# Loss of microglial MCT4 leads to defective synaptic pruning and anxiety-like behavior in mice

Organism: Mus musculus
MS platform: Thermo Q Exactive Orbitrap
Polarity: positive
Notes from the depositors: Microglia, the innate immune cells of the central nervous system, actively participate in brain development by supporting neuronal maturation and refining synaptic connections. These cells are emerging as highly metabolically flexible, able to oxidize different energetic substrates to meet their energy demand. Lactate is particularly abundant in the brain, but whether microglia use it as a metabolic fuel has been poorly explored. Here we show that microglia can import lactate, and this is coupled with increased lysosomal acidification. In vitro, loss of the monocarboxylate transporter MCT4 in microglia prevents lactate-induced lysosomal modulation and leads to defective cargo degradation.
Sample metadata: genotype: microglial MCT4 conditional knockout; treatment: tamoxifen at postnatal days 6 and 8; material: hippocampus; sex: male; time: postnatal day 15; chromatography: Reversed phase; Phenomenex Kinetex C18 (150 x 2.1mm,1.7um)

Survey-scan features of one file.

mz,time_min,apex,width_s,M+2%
86.097,2.17,2.8e4,3,-
103.955,2.17,1.9e4,3,-
74.071,2.17,1.5e4,5,-
105.954,2.17,8.2e3,4,-
294.243,2.17,5.3e3,3,-
145.980,2.17,4.8e3,4,-
375.215,2.17,4.7e3,4,-
144.977,2.17,4.3e3,3,-
88.112,2.17,3.8e3,5,-
343.296,2.17,3.8e3,9,-
409.347,2.17,3.2e3,3,-
354.319,2.17,2.9e3,3,-
760.528,2.17,2.6e3,3,-
132.048,2.17,2.6e3,21,-
174.938,2.17,2.0e3,8,-
242.023,2.17,1.8e3,9,-
825.558,2.17,1.7e3,13,-
122.925,2.18,1.4e4,3,-
90.977,2.18,1.4e4,4,-
79.990,2.18,1.1e4,3,-
147.984,2.18,9.0e3,3,-
106.951,2.18,6.8e3,6,-
173.079,2.18,5.8e3,3,-
190.912,2.18,3.9e3,4,-
156.042,2.18,3.7e3,4,-
158.964,2.18,3.7e3,4,-
132.003,2.18,2.8e3,5,-
272.126,2.18,2.3e3,3,-
394.875,2.18,2.2e3,9,-
206.886,2.18,2.1e3,2,-
124.923,2.18,1.9e3,3,-
158.986,2.18,1.7e3,8,-
215.126,2.18,1.7e3,4,-
186.186,2.20,2.6e3,4,-
154.991,2.21,5.5e4,15,-
740.518,2.21,1.7e3,4,-
280.264,2.22,7.2e4,2,-
263.237,2.22,4.3e3,2,-
174.954,2.22,2.0e3,4,-
104.107,2.24,6.3e4,2,-
267.172,2.24,3.8e4,2,-
84.508,2.24,3.5e4,3,-
86.097,2.24,2.0e4,2,-
418.238,2.24,5.2e3,6,-
385.347,2.24,4.1e3,2,-
94.065,2.24,3.5e3,11,-
89.617,2.24,2.1e3,5,-
92.732,2.24,1.9e3,7,-
530.325,2.24,1.9e3,8,-
878.570,2.24,1.8e3,6,-
118.032,2.24,1.7e3,12,-
163.076,2.25,4.6e4,2,-
140.082,2.25,3.3e4,3,-
343.155,2.25,2.2e4,2,-
365.137,2.25,1.3e4,2,-
360.181,2.25,1.1e4,2,-
118.065,2.25,4.8e3,3,-
90.177,2.25,3.5e3,4,-
279.232,2.25,2.4e3,5,-
87.174,2.25,2.2e3,6,-
602.273,2.25,2.1e3,3,-
296.259,2.26,4.5e4,3,-
71.061,2.26,1.8e3,5,-
81.505,2.26,5.7e3,10,-
87.062,2.26,5.1e3,6,-
87.399,2.26,4.2e3,4,-
89.841,2.26,3.7e3,6,-
89.617,2.26,2.8e3,5,-
84.395,2.26,2.3e3,5,-
133.530,2.26,1.8e3,4,-
557.095,2.27,5.4e4,3,37
536.166,2.27,2.7e4,5,27
145.986,2.27,2.6e4,7,-
399.251,2.27,2.5e4,2,-
84.058,2.27,1.2e4,7,-
147.984,2.27,1.1e4,7,-
105.954,2.27,7.0e3,10,-
519.139,2.27,4.8e3,5,-
541.121,2.27,4.6e3,3,-
354.319,2.27,4.1e3,3,-
848.557,2.27,4.0e3,10,-
118.123,2.27,3.0e3,5,-
120.026,2.27,2.7e3,15,-
410.849,2.27,2.4e3,11,-
850.558,2.27,2.3e3,14,-
781.594,2.27,1.8e3,8,-
226.217,2.28,1.4e4,2,-
444.333,2.29,1.0e4,2,-
155.994,2.29,2.3e3,9,-
131.035,2.30,3.3e3,6,-
90.065,2.31,8.6e3,5,-
738.508,2.31,8.5e3,12,-
321.315,2.31,5.2e3,3,-
237.661,2.31,3.8e3,2,-
189.053,2.31,3.2e3,3,-
124.923,2.31,3.1e3,14,-
206.886,2.31,2.3e3,14,-
84.395,2.31,1.9e3,5,-
397.325,2.31,1.8e3,6,-
704.579,2.31,1.8e3,8,-
482.325,2.32,1.2e4,13,-
126.022,2.32,7.0e3,15,-
89.841,2.32,4.1e3,5,-
87.398,2.32,3.7e3,2,-
89.953,2.32,2.0e3,4,-
550.629,2.32,1.9e3,7,-
114.066,2.32,4.9e4,6,-
84.058,2.32,1.4e4,4,-
102.074,2.32,1.4e4,16,-
145.980,2.32,4.0e3,6,-
84.731,2.32,3.7e3,6,-
502.348,2.32,3.5e3,2,-
256.152,2.32,3.3e3,14,-
444.765,2.32,2.5e3,4,-
429.271,2.32,2.2e3,13,-
105.042,2.33,1.6e5,5,-
140.082,2.33,8.0e4,2,-
104.107,2.33,7.9e4,3,-
86.097,2.33,2.3e4,4,-
103.955,2.33,1.7e4,12,-
90.977,2.33,1.7e4,5,-
179.093,2.33,1.5e4,2,-
117.066,2.33,1.2e4,2,-
522.356,2.33,1.1e4,12,-
95.060,2.33,9.8e3,2,-
106.951,2.33,8.3e3,3,-
258.900,2.33,7.2e3,4,-
72.045,2.33,6.7e3,3,-
375.215,2.33,4.4e3,6,-
174.938,2.33,4.3e3,5,-
132.003,2.33,4.2e3,3,-
291.253,2.33,4.0e3,3,-
158.964,2.33,3.6e3,5,-
166.098,2.33,3.0e3,2,-
88.112,2.33,2.9e3,3,-
304.300,2.33,2.8e3,7,-
426.823,2.33,2.7e3,7,-
199.015,2.33,2.6e3,3,-
198.128,2.33,2.1e3,6,-
242.022,2.33,2.0e3,8,-
842.570,2.33,1.9e3,8,-
298.274,2.36,2.5e4,2,-
280.264,2.36,1.9e4,2,-
766.533,2.36,6.5e3,2,-
283.263,2.36,4.4e3,5,-
90.177,2.36,3.6e3,4,-
299.259,2.36,3.1e3,4,-
78.503,2.36,2.3e3,6,-
366.322,2.36,2.1e3,4,-
775.606,2.36,1.9e3,4,-
305.269,2.37,9.9e3,3,-
322.296,2.37,9.2e3,3,-
722.507,2.37,3.7e3,3,-
261.243,2.37,3.6e3,3,-
327.251,2.37,2.8e3,3,-
290.848,2.38,2.8e3,5,-
81.988,2.38,2.1e3,10,-
146.981,2.38,2.7e5,5,-
105.042,2.38,1.8e5,3,-
69.045,2.38,2.8e4,4,-
130.534,2.38,2.7e4,10,-
79.990,2.38,2.4e4,3,-
74.071,2.38,1.9e4,5,-
122.925,2.38,1.6e4,10,-
84.057,2.38,1.5e4,2,-
590.427,2.38,8.1e3,3,-
84.506,2.38,7.7e3,3,-
634.453,2.38,7.1e3,3,-
342.337,2.38,6.7e3,4,-
89.841,2.38,4.2e3,2,-
483.328,2.38,4.1e3,8,-
739.511,2.38,4.1e3,8,-
368.353,2.38,4.0e3,3,-
419.753,2.38,2.3e3,6,-
170.118,2.38,2.0e3,3,-
106.951,2.39,1.0e4,3,-
546.401,2.39,6.8e3,2,-
502.375,2.39,5.3e3,3,-
152.022,2.39,4.5e3,4,-
145.980,2.39,4.4e3,4,-
81.505,2.39,4.4e3,2,-
278.248,2.39,4.1e3,3,-
84.395,2.39,2.6e3,6,-
530.325,2.39,2.4e3,8,-
140.082,2.40,4.8e4,5,-
81.045,2.40,4.2e4,2,-
113.071,2.40,3.6e4,2,-
179.093,2.40,1.3e4,4,-
117.066,2.40,8.9e3,3,-
125.071,2.40,7.1e3,17,-
97.076,2.40,5.3e3,2,-
75.055,2.40,5.2e3,3,-
90.065,2.41,1.0e4,3,-
799.545,2.41,9.3e3,5,-
327.272,2.41,7.3e3,17,-
805.556,2.41,7.0e3,4,-
818.561,2.41,6.4e3,8,-
732.609,2.41,6.0e3,11,-
274.873,2.41,5.9e3,4,-
90.177,2.41,4.9e3,3,-
